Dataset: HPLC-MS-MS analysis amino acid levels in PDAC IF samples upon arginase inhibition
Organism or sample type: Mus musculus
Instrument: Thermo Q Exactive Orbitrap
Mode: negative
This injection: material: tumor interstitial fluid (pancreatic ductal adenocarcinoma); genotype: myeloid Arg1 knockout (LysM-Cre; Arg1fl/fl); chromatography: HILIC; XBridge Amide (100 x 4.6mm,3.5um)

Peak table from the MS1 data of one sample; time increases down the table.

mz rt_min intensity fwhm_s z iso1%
122.9758 6.61 2.6e5 19 - -
257.1760 6.61 2.3e5 11 - -
260.0410 6.61 2.3e5 11 - -
225.0438 6.61 1.8e5 10 - -
130.9573 6.61 1.5e5 19 - -
134.0611 6.61 1.4e5 7 - -
146.9645 6.61 1.3e5 10 - -
87.0942 6.61 1.2e5 11 - -
87.0375 6.61 1.2e5 7 - -
89.0216 6.61 1.2e5 11 - -
167.8777 6.61 1.1e5 29 - -
162.9387 6.61 1.0e5 10 - -
133.0370 6.61 1.0e5 9 - -
86.9233 6.61 9.0e4 7 - -
182.9966 6.61 8.3e4 10 - -
86.9799 6.61 7.8e4 10 - -
161.0819 6.61 7.7e4 9 - -
345.0942 6.61 5.7e4 7 - -
293.0531 6.61 5.2e4 9 - -
220.9536 6.61 4.8e4 9 - -
126.0197 6.61 3.9e4 11 - -
121.0396 6.61 3.9e4 59 - -
197.0068 6.63 6.2e5 10 1 8
87.0123 6.63 4.8e5 6 - -
90.0188 6.63 4.0e5 9 - -
144.9674 6.63 3.5e5 11 - -
184.9859 6.63 3.1e5 16 - -
212.9808 6.63 2.9e5 10 - -
160.9414 6.63 2.5e5 10 - -
87.0132 6.63 2.4e5 7 - -
188.0929 6.63 1.9e5 10 - -
370.0781 6.63 1.8e5 9 - -
130.0332 6.63 1.7e5 11 - -
203.0927 6.63 1.2e5 9 - -
156.0303 6.63 1.2e5 23 - -
87.0185 6.63 9.5e4 10 - -
299.0413 6.63 9.3e4 9 - -
118.0299 6.63 8.8e4 89 - -
86.9809 6.63 8.1e4 9 - -
87.1778 6.63 8.1e4 10 - -
